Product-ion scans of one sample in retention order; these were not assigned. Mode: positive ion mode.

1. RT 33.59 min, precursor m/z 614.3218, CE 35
1) 209.206 ... 14
2) 345.218 ... 42
3) 355.272 ... 53
4) 467.994 ... 28
5) 518.176 ... 72
6) 521.068 ... 12
7) 532.062 ... 57
8) 567.867 ... 24
9) 569.060 ... 73
10) 570.879 ... 71
11) 574.583 ... 73
12) 578.134 ... 14
13) 585.949 ... 12
14) 587.029 ... 15
15) 595.527 ... 100
16) 596.959 ... 30
17) 599.395 ... 33

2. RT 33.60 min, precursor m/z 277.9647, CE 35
1) 201.042 ... 5
2) 231.083 ... 4
3) 235.246 ... 100
4) 237.072 ... 39
5) 260.092 ... 14

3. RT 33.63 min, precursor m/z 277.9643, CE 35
1) 193.236 ... 8
2) 217.156 ... 5
3) 231.252 ... 8
4) 235.206 ... 100
5) 236.248 ... 25
6) 236.938 ... 87
7) 259.173 ... 8
8) 260.046 ... 11
9) 260.909 ... 4
10) 262.278 ... 4

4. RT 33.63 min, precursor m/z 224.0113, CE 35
1) 138.979 ... 7
2) 151.986 ... 7
3) 153.133 ... 13
4) 180.120 ... 5
5) 183.044 ... 100
6) 200.943 ... 11
7) 205.917 ... 8
8) 207.122 ... 28
9) 208.178 ... 7

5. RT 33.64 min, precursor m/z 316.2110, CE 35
1) 159.117 ... 5
2) 175.998 ... 14
3) 216.143 ... 100
4) 260.081 ... 9
5) 275.086 ... 5
6) 297.730 ... 4

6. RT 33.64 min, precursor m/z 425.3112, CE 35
1) 169.137 ... 19
2) 173.124 ... 8
3) 174.995 ... 6
4) 198.136 ... 11
5) 278.113 ... 14
6) 321.310 ... 18
7) 380.135 ... 16
8) 380.817 ... 37
9) 383.742 ... 29
10) 389.297 ... 23
11) 398.115 ... 16
12) 401.148 ... 9
13) 404.386 ... 25
14) 406.978 ... 100
15) 407.978 ... 9

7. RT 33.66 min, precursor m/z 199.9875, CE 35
1) 158.890 ... 100

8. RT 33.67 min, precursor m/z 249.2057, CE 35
1) 100.932 ... 8
2) 114.848 ... 25
3) 117.086 ... 12
4) 173.012 ... 100
5) 174.948 ... 5
6) 193.133 ... 5
7) 203.159 ... 7
8) 207.960 ... 5
9) 230.982 ... 14

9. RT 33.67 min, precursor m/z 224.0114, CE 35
1) 164.891 ... 4
2) 182.951 ... 100
3) 200.784 ... 10
4) 207.141 ... 20
5) 208.082 ... 6
6) 210.028 ... 5

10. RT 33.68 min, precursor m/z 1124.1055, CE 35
1) 767.079 ... 28
2) 891.378 ... 19
3) 988.977 ... 16
4) 990.900 ... 74
5) 992.170 ... 100

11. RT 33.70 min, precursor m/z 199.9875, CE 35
1) 158.903 ... 100

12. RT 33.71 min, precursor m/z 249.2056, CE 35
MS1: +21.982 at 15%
1) 101.058 ... 7
2) 114.853 ... 28
3) 116.947 ... 15
4) 172.925 ... 100
5) 175.017 ... 8
6) 207.999 ... 5
7) 231.014 ... 15

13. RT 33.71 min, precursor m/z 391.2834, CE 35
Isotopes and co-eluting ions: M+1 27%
1) 148.961 ... 100
2) 150.067 ... 53
3) 166.917 ... 24
4) 168.146 ... 8
5) 215.194 ... 8
6) 259.899 ... 5
7) 279.225 ... 18
8) 280.098 ... 22
9) 320.293 ... 11
10) 346.987 ... 9
11) 350.932 ... 17
12) 354.993 ... 10
13) 365.060 ... 5
14) 368.044 ... 6
15) 371.157 ... 8
16) 374.133 ... 25
17) 374.815 ... 5

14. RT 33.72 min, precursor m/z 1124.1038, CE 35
1) 766.959 ... 19
2) 879.120 ... 15
3) 891.097 ... 81
4) 892.044 ... 35
5) 971.610 ... 27
6) 991.207 ... 100
7) 992.151 ... 85
8) 993.465 ... 98
9) 1014.548 ... 16
10) 1106.517 ... 21

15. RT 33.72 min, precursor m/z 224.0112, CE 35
1) 136.839 ... 5
2) 151.915 ... 7
3) 153.051 ... 16
4) 165.213 ... 6
5) 177.868 ... 4
6) 182.976 ... 100
7) 200.763 ... 7
8) 207.135 ... 16
9) 208.066 ... 9

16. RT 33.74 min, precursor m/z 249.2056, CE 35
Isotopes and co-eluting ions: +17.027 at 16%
1) 100.906 ... 5
2) 114.967 ... 29
3) 116.995 ... 12
4) 172.993 ... 100
5) 175.088 ... 8
6) 193.064 ... 4
7) 231.148 ... 9

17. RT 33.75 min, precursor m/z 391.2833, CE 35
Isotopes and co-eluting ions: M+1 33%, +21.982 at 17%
1) 149.052 ... 100
2) 150.031 ... 70
3) 167.037 ... 21
4) 168.071 ... 12
5) 260.736 ... 35
6) 280.192 ... 27
7) 302.930 ... 7
8) 318.196 ... 5
9) 351.164 ... 4
10) 368.904 ... 5
11) 373.881 ... 27
12) 375.027 ... 12

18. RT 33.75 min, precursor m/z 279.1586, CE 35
1) 149.006 ... 40
2) 166.973 ... 29
3) 204.803 ... 100
4) 237.981 ... 8
5) 261.105 ... 5

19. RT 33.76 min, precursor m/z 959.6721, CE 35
1) 817.734 ... 15
2) 830.011 ... 13
3) 913.803 ... 87
4) 919.039 ... 100
5) 940.887 ... 23
6) 942.541 ... 35

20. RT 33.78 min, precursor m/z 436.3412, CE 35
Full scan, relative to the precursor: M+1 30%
1) 391.009 ... 100
2) 417.934 ... 7
3) 419.057 ... 5

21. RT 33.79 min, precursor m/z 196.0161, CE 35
1) 137.954 ... 100
2) 139.061 ... 16
3) 152.049 ... 8
4) 154.933 ... 74
5) 178.089 ... 6

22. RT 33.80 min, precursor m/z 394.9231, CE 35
1) 151.185 ... 23
2) 174.942 ... 5
3) 239.245 ... 20
4) 311.314 ... 9
5) 313.343 ... 20
6) 318.935 ... 21
7) 325.254 ... 21
8) 339.059 ... 100
9) 348.845 ... 99
10) 353.868 ... 60
11) 363.122 ... 8
12) 367.091 ... 72
13) 367.919 ... 7
14) 373.909 ... 26
15) 376.447 ... 5
16) 377.213 ... 38

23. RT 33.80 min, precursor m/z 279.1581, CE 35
1) 149.005 ... 27
2) 167.040 ... 20
3) 200.876 ... 8
4) 204.866 ... 100
5) 237.973 ... 13
6) 261.155 ... 12

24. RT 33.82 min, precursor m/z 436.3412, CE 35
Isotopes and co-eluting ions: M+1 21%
1) 148.980 ... 7
2) 279.068 ... 5
3) 391.205 ... 100
4) 418.303 ... 5

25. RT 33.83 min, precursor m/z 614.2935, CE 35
1) 434.275 ... 16
2) 500.402 ... 18
3) 524.145 ... 58
4) 543.029 ... 12
5) 552.462 ... 100
6) 567.750 ... 25
7) 572.345 ... 74
8) 579.197 ... 39
9) 590.867 ... 28
10) 596.134 ... 38
11) 597.137 ... 25
12) 600.180 ... 42
13) 605.764 ... 28
14) 607.275 ... 61

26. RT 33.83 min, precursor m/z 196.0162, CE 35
1) 110.033 ... 4
2) 138.001 ... 100
3) 139.131 ... 14
4) 150.968 ... 8
5) 154.975 ... 97
6) 172.821 ... 4
7) 177.175 ... 6

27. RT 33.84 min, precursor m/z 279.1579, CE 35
1) 148.964 ... 32
2) 166.931 ... 34
3) 204.801 ... 100
4) 237.800 ... 14
5) 261.191 ... 19

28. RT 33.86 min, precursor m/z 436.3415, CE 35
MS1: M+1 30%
1) 148.885 ... 6
2) 391.097 ... 100
3) 418.060 ... 6

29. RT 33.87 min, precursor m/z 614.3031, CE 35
1) 483.268 ... 9
2) 542.605 ... 8
3) 572.840 ... 6
4) 586.676 ... 23
5) 593.702 ... 22
6) 594.345 ... 5
7) 596.073 ... 100
8) 598.778 ... 15
9) 604.272 ... 16

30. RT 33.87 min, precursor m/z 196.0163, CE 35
1) 110.082 ... 6
2) 138.005 ... 100
3) 139.135 ... 16
4) 151.056 ... 8
5) 151.993 ... 4
6) 154.969 ... 73
7) 178.167 ... 11

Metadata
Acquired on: LTQ-FT (Thermo Fisher Scientific)
Sample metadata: blank injection
Title: LC-MS analysis of parsley
Accession: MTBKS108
